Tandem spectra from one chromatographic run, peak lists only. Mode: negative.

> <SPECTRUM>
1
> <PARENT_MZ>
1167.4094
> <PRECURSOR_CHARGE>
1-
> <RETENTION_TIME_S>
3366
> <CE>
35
432.0038=51
564.0735=121
585.1801=85
611.3328=126
691.2341=75
747.4849=284
874.3958=82
956.3480=64
1003.1531=48
1006.9806=423
1022.4252=311
1023.5406=508
1065.3416=324
1079.0247=999
1079.6448=233
1080.8513=51
1119.4780=59
1123.0554=224

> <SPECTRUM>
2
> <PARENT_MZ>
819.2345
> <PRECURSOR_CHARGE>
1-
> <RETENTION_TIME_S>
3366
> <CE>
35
545.2930=107
563.2819=55
587.1804=67
643.1224=81
774.6884=93
775.3419=999
789.2393=68
800.4662=50
801.1873=257

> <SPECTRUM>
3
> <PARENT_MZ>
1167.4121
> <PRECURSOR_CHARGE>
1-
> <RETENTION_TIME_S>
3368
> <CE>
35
525.2762=147
605.0649=130
614.1927=80
625.6283=97
648.6519=125
730.0292=101
977.6475=88
996.1500=228
1016.3849=98
1018.1058=111
1038.1245=566
1079.1185=137
1079.8363=190
1080.4634=999
1082.0406=570
1122.8945=103
1123.8156=180
1124.4727=132

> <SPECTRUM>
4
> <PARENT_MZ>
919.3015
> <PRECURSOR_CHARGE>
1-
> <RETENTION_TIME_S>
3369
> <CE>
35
375.2677=109
376.1860=102
401.3084=83
616.3431=84
649.2831=327
650.2913=360
700.3391=229
743.1286=290
744.2331=623
758.3320=88
785.1879=146
786.3101=551
793.7470=127
794.3542=210
836.3206=148
875.1177=74
876.3649=999
902.3521=118

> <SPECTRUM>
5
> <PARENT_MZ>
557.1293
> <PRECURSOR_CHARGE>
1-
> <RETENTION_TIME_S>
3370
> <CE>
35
349.1326=41
471.1881=51
513.0306=999

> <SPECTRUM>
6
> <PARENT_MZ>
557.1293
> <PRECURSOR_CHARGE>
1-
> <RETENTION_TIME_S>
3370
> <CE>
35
513.0571=999
514.1011=110

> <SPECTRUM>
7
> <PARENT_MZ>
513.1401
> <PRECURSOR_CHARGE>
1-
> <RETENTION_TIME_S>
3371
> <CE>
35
162.9691=611
325.1464=57
349.2111=999
409.2381=71
469.1898=618

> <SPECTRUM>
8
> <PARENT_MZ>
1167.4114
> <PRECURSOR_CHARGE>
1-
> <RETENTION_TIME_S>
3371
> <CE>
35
731.9705=44
960.2498=65
1008.0725=65
1038.1584=98
1079.4246=133
1080.3240=999
1082.2227=58

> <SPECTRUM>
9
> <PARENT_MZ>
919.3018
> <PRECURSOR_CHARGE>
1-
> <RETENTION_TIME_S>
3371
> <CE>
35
375.3188=101
376.2491=78
402.2805=105
649.2254=351
650.3481=576
700.3936=179
716.4348=84
743.2964=319
744.3705=917
758.4153=157
785.1821=224
786.2857=505
793.7847=125
794.4554=241
796.3074=87
836.3125=236
875.5762=111
876.4105=999

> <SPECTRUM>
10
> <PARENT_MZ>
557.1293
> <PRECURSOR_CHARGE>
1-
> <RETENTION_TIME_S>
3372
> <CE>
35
513.0629=999
514.1000=214

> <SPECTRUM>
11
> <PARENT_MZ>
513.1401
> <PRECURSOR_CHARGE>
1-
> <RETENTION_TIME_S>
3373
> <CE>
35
163.0689=601
325.2294=66
349.2029=999
409.3091=65
469.2278=725

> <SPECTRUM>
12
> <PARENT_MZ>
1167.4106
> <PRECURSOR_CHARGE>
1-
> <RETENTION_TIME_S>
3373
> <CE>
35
606.3109=74
779.2275=52
939.5688=72
1040.2721=47
1079.1986=108
1081.2715=999
1125.4187=86

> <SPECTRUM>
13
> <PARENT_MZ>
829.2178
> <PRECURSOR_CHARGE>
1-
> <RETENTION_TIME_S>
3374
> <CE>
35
587.2714=44
608.2537=63
651.9474=214
653.4024=519
767.4818=41
785.2058=999
810.2104=51
811.3224=140

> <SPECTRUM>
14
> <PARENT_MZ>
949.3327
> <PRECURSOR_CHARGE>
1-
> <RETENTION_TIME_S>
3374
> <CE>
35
325.1144=306
401.1278=274
413.3165=540
417.0415=614
430.4068=357
545.3760=619
606.2574=264
607.6508=347
631.2614=894
640.4117=312
743.4363=999
753.0705=966
793.1332=403
813.6608=762
869.3636=218
881.5494=305
905.3131=954
907.4276=498

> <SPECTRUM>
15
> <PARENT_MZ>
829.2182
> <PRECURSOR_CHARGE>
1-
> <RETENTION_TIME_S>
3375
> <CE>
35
586.9656=60
605.2063=47
635.4320=48
651.2697=45
652.4973=83
653.5220=255
769.4333=69
785.1766=999
810.8959=76
811.5773=54

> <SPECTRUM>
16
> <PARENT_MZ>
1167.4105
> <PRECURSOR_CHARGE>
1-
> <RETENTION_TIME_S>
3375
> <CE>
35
524.9191=60
538.2269=72
548.0168=63
563.1785=96
631.3765=80
783.0123=81
801.3251=73
951.5128=78
975.6376=125
1006.3206=60
1039.4404=51
1079.6207=108
1080.8965=403
1081.5260=999
1083.5193=78
1125.2346=170
1147.3213=226
1150.8730=60

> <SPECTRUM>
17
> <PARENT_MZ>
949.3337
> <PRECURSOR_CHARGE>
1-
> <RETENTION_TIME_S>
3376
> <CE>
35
311.0387=107
514.9715=134
563.4203=257
577.4582=186
605.2407=141
613.3281=472
633.2792=366
725.3941=121
743.3930=201
801.5174=194
820.1834=173
823.2463=359
859.1733=246
860.9753=250
889.3121=230
905.3238=999
907.3123=122
931.3532=219

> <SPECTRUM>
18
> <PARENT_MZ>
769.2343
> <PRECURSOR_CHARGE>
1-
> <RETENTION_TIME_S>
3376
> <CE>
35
545.0981=621
563.1456=72
725.2115=999

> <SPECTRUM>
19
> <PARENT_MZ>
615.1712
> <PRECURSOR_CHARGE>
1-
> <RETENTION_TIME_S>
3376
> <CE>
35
307.2183=114
308.1847=113
427.2163=162
428.2761=173
429.3232=350
453.2391=168
469.2230=150
470.2675=333
471.2277=873
472.1261=248
473.1122=999
511.3279=167
514.0577=96
515.2511=291
555.2177=190
557.2991=81
573.2565=134
599.4009=113

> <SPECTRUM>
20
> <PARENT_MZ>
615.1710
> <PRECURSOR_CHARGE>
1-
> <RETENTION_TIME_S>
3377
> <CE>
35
307.2654=78
326.1284=76
427.4061=170
428.2825=208
429.2468=386
452.1468=106
453.1833=197
469.1612=148
470.2926=398
471.2266=999
472.3315=386
473.1715=826
511.1445=191
514.1000=103
515.1827=290
555.3207=175
573.3197=92
599.1935=108

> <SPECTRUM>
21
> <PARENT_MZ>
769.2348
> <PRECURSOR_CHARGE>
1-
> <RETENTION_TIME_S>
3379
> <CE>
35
545.2812=623
563.2499=118
725.1577=999

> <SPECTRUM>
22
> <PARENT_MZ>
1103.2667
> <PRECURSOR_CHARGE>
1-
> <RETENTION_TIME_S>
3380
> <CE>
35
374.9484=46
431.2143=94
471.1942=732
527.2765=429
539.1520=355
545.1632=234
563.2251=999
571.1743=89
587.2233=290
589.1343=129
605.2125=131
631.1045=581
673.1270=68
777.0632=74
833.1860=43
939.1057=125
957.1320=66

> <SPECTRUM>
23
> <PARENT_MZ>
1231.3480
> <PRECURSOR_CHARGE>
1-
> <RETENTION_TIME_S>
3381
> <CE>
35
427.0976=322
689.1047=148
985.4900=227
1067.1414=812
1086.9551=697
1129.0016=210
1171.0826=103
1187.1705=835
1213.1938=999

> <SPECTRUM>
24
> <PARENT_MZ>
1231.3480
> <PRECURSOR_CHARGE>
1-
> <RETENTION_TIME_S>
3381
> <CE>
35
635.0451=342
668.3348=164
876.0103=206
924.0944=250
943.3842=217
965.1166=168
999.7097=186
1006.3884=167
1068.3547=243
1088.1831=247
1098.0836=249
1129.8872=338
1159.5164=175
1170.2192=493
1187.7208=999
1188.3792=774
1213.1157=276
1214.1873=686

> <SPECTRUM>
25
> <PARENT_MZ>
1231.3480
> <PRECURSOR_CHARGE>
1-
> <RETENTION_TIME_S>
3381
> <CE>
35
367.9908=319
535.4128=167
547.3948=285
615.2491=345
678.3260=332
925.2192=317
963.5215=262
1050.6674=329
1057.4839=481
1068.4594=756
1069.4243=289
1089.2859=357
1099.2740=371
1131.2781=617
1171.6606=249
1189.2485=999
1189.9929=315
1215.0776=697

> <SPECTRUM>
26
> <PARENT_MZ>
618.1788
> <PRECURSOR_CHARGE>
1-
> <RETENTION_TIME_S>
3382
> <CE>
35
308.1632=110
309.2061=87
428.2048=209
429.2371=129
430.1991=252
453.2490=106
454.2307=164
469.2818=76
470.2446=278
471.2211=492
472.1457=999
473.1968=324
474.2205=719
512.3368=134
514.3828=82
515.2384=123
516.1767=297
556.2231=188

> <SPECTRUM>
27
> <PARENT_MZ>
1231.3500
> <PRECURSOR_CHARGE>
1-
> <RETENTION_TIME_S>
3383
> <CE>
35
508.4954=229
509.4565=228
606.3916=585
779.3396=227
983.1432=352
986.9147=540
1187.2820=588
1211.7365=999
1213.5188=240

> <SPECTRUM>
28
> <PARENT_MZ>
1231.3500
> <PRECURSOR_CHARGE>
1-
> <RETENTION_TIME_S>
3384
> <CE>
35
389.2181=184
468.9856=345
673.4128=373
771.6250=636
779.3796=182
800.8656=184
903.6918=438
1023.8252=423
1044.0848=212
1067.2152=408
1087.1555=534
1088.4036=195
1170.2948=847
1187.1897=659
1188.1681=999
1211.8154=672
1213.1467=312
1213.9932=276

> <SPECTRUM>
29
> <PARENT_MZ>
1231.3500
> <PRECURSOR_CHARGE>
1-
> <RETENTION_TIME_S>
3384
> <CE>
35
573.0768=91
591.2076=115
618.2485=160
716.7922=95
719.2258=95
737.0461=151
899.8817=153
993.3540=108
1057.1843=391
1067.1487=117
1069.3348=607
1081.3690=420
1089.1667=487
1171.4025=234
1189.2268=999
1198.8973=240
1212.9199=109
1214.4321=132

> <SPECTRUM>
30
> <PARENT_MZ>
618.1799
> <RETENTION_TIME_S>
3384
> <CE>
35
308.1762=102
309.1518=83
427.1308=84
428.2604=223
429.3959=198
430.2809=235
453.1948=88
454.3140=175
470.2165=267
471.3318=692
472.1731=999
473.1633=327
474.1608=651
512.3099=122
515.3337=109
516.1131=289
556.1856=191
574.0455=92

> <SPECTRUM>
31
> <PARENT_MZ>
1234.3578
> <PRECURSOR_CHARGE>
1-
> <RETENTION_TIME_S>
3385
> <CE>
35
537.3972=156
617.2155=182
712.5302=168
988.0050=304
1057.3840=370
1090.0321=465
1172.2350=285
1190.6600=319
1202.3361=199
1215.2681=999

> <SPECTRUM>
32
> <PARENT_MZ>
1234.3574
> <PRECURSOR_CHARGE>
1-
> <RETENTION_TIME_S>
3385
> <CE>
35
660.1697=284
967.3673=768
1128.3411=261
1146.8016=999
1171.9888=260
1190.1481=517
1190.7568=634
1216.3011=561

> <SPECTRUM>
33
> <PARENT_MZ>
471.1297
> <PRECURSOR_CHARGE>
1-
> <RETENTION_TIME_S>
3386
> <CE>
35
144.9992=55
163.0289=260
307.2078=999
325.2170=77
427.2284=394

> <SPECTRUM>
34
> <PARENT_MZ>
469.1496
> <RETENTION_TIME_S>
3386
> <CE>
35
145.0264=509
163.0535=330
187.0203=93
325.2376=589
349.1299=999
367.1044=117
407.2455=45
409.1392=60

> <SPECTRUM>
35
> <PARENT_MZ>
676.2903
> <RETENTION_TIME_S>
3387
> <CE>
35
254.0529=162
272.1697=999
306.0995=93
403.2323=645
587.1704=359
588.1942=638
606.1536=49
643.1971=46
644.2104=55
658.2934=65

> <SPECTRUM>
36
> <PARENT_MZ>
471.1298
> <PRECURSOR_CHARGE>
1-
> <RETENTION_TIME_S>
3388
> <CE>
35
144.9599=54
163.0454=252
307.1374=999
325.2001=66
427.2109=463

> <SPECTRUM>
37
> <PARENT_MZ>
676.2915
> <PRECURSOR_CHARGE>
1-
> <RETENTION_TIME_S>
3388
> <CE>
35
254.0761=54
269.1115=52
272.1725=451
305.9260=68
403.3307=211
587.3863=301
588.2374=999
605.5821=115
606.3475=51

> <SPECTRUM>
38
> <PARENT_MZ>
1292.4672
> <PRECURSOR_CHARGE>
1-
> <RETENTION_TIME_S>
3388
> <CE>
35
530.8193=999
615.2739=254
632.1698=643
1018.6927=432
1046.2631=407
1086.0334=182
1231.9286=983

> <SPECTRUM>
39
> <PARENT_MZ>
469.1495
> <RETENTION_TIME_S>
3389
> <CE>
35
145.0299=518
162.9493=355
187.1111=72
325.2029=589
349.1171=999
367.1909=109
409.2171=84

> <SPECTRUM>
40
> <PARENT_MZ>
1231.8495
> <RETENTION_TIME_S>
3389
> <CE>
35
471.0540=170
656.8724=92
747.6085=117
759.3854=94
923.0483=42
924.5930=80
983.4432=156
1025.2781=266
1056.2668=102
1067.3015=110
1069.5381=309
1086.8972=316
1099.1614=228
1130.0541=164
1168.7651=179
1211.8342=999
1213.1924=366

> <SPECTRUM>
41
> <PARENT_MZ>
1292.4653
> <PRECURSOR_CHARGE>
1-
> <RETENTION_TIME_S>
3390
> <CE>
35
632.8229=907
1087.9817=999

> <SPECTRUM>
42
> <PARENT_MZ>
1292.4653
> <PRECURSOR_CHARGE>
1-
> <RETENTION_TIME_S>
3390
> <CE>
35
553.1176=843
760.4471=999

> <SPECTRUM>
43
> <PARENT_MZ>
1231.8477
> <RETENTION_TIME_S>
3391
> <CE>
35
629.6094=402
636.4009=336
678.0287=220
713.3258=194
761.1473=313
923.2817=714
1087.1296=358
1129.8662=999
1169.1067=282
1170.2040=294
1171.5565=374
1211.9133=410
1231.8528=480

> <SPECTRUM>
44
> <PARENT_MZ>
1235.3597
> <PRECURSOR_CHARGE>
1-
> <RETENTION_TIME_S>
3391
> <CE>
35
699.0314=161
927.5525=237
997.6121=354
1147.7264=475
1173.1266=276
1174.2305=999
1199.0562=219
1217.3016=547

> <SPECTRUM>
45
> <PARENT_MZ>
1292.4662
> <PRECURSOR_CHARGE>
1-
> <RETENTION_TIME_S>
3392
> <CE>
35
494.0372=480
575.2637=691
669.0535=527
677.5062=694
821.0607=999
1263.3168=480

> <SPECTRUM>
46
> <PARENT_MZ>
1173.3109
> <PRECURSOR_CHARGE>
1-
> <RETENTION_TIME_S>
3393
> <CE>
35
547.2079=999
754.4491=523
996.4255=397
997.2408=438
1129.6414=287

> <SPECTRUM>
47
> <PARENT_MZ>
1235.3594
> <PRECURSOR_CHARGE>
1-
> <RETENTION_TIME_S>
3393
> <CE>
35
487.2323=756
1109.5131=261
1148.6863=156
1187.6309=200
1193.3550=169
1217.6060=999

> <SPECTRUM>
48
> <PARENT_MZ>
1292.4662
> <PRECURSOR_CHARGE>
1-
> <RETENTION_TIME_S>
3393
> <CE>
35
677.0403=999
1196.4205=428
1266.5450=871
1274.0422=715
1276.1210=297

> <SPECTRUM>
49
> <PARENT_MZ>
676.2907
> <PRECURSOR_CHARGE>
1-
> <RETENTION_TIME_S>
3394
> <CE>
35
254.0946=112
255.1271=70
272.2399=689
273.1581=252
403.2498=237
404.1702=431
455.2849=63
501.1959=159
587.9239=525
589.2447=999
607.0928=53
659.0724=57

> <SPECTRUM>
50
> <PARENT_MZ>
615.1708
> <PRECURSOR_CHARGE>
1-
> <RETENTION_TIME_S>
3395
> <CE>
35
307.1676=218
325.1309=91
349.1972=93
389.2835=43
425.0461=104
427.1859=449
451.1582=196
469.2201=999
471.1658=993
509.2529=168
513.1788=326
553.0722=189
571.1049=43

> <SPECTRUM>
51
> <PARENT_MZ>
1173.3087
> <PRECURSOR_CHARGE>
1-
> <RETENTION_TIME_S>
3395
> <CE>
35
996.5656=999
1054.5669=700
1125.1484=257
1155.9915=430

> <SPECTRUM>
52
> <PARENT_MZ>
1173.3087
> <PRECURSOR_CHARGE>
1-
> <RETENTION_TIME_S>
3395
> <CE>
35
1129.9242=999
1137.3298=299

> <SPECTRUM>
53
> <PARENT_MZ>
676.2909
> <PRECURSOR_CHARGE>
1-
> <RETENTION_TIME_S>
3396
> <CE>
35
254.1822=106
254.9839=64
272.0920=731
273.0674=266
403.1857=138
404.4272=265
501.4662=210
587.3871=99
588.3215=65
589.2296=999
607.4398=94

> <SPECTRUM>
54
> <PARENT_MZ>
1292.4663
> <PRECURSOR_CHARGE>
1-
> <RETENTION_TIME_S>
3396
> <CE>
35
534.2137=931
677.9695=999
841.9503=965

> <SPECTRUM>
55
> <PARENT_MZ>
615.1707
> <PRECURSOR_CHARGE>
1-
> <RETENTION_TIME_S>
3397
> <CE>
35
307.2264=201
325.1857=51
349.1516=69
389.2498=46
425.2161=120
427.1484=412
451.1907=198
469.1189=999
471.1196=930
509.2779=168
513.1631=223
553.1830=260

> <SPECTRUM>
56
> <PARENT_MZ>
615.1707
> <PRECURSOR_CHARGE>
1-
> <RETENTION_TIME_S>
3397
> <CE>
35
307.0932=115
308.1956=168
325.0990=95
350.1686=87
390.2361=75
426.1965=135
427.2604=172
428.2576=477
451.2358=135
452.2334=193
469.2242=409
470.1495=999
471.3225=381
472.1823=864
510.3316=220
513.2880=84
514.2646=323
554.1786=316

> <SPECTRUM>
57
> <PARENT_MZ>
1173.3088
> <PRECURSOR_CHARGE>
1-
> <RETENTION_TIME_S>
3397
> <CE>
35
449.6102=180
824.9170=301
1129.4443=999
1130.1710=691

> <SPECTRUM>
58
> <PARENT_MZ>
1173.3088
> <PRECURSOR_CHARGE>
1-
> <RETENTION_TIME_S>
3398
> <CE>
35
1131.3489=662
1143.4865=999

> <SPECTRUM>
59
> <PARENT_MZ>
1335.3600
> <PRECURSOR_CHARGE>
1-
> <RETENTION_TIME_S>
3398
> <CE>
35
789.5866=782
1158.7684=999

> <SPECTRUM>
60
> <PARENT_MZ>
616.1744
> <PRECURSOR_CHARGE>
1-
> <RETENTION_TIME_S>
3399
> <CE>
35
307.0742=167
308.1631=130
325.1623=67
349.0334=71
425.3589=71
426.1683=99
427.2433=187
428.2850=459
451.1874=125
452.2311=190
469.2335=500
470.2448=999
471.3636=410
472.2360=838
510.2298=186
513.0450=67
514.0600=307
554.1914=248

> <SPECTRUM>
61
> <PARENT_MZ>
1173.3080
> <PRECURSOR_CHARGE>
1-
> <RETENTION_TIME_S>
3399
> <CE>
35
866.2174=794
955.0623=433
987.3300=999

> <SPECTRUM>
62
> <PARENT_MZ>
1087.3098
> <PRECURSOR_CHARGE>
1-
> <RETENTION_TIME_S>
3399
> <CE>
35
552.5001=268
616.6930=152
732.4290=283
761.2206=311
775.6631=581
922.9211=138
925.3418=167
926.1318=999
981.0032=111
1045.1266=224
1071.5509=327

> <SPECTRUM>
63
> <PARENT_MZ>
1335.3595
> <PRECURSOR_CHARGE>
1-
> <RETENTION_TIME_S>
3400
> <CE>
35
654.1447=702
1084.7856=999
1118.4653=908
1249.6187=575
1315.9175=831

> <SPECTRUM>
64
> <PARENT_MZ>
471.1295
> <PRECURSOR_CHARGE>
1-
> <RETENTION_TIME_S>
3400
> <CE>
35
145.0394=62
145.9751=45
163.0711=535
164.0962=272
307.0701=829
308.1664=999
325.1396=72
326.2251=52
427.1555=122
428.2569=497

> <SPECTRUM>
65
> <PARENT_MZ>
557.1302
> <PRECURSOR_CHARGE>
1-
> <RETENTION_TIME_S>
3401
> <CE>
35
349.1467=50
513.1210=999

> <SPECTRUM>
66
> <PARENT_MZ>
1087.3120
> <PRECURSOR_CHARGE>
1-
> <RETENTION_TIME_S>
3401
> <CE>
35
327.2713=518
463.2446=382
779.1951=396
780.2244=804
899.2675=348
901.3895=280
924.1348=294
926.3566=999
1027.7919=229

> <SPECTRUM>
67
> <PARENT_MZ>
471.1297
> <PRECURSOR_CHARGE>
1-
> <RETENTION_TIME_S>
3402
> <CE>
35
145.0294=55
146.0524=40
163.0245=558
164.0625=296
307.0948=696
308.1752=999
326.2005=98
428.2204=444

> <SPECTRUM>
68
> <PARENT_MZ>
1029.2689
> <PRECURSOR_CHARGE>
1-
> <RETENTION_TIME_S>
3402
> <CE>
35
470.3897=78
658.8674=52
821.2938=80
926.8590=76
985.3352=999

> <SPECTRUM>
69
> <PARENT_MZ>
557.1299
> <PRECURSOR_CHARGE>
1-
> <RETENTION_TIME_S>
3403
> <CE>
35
349.2710=41
513.1452=999

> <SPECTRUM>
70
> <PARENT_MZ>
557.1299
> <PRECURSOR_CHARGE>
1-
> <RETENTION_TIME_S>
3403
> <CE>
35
513.1287=999
514.1387=182

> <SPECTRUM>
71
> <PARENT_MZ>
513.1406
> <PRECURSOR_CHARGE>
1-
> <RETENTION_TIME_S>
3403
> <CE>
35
162.9869=464
349.1835=999
469.2293=404

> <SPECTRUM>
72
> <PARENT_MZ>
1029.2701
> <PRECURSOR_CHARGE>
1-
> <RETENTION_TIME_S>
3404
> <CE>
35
759.5148=89
985.2000=999

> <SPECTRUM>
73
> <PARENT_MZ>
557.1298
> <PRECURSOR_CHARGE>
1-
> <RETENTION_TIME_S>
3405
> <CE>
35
513.0745=999
514.1369=78

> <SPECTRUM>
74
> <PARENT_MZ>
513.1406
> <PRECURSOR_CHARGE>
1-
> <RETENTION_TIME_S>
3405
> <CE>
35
162.9729=444
349.1167=999
469.1937=359

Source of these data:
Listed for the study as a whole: Petroselinum crispum, blank sample
MS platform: LTQ-FT (Thermo Fisher Scientific)
Sample: treatment: greenhouse grown; organism: Petroselinum crispum; tissue: shoot; cultivar: Paramount
Data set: LC-MS analysis of parsley
Accession: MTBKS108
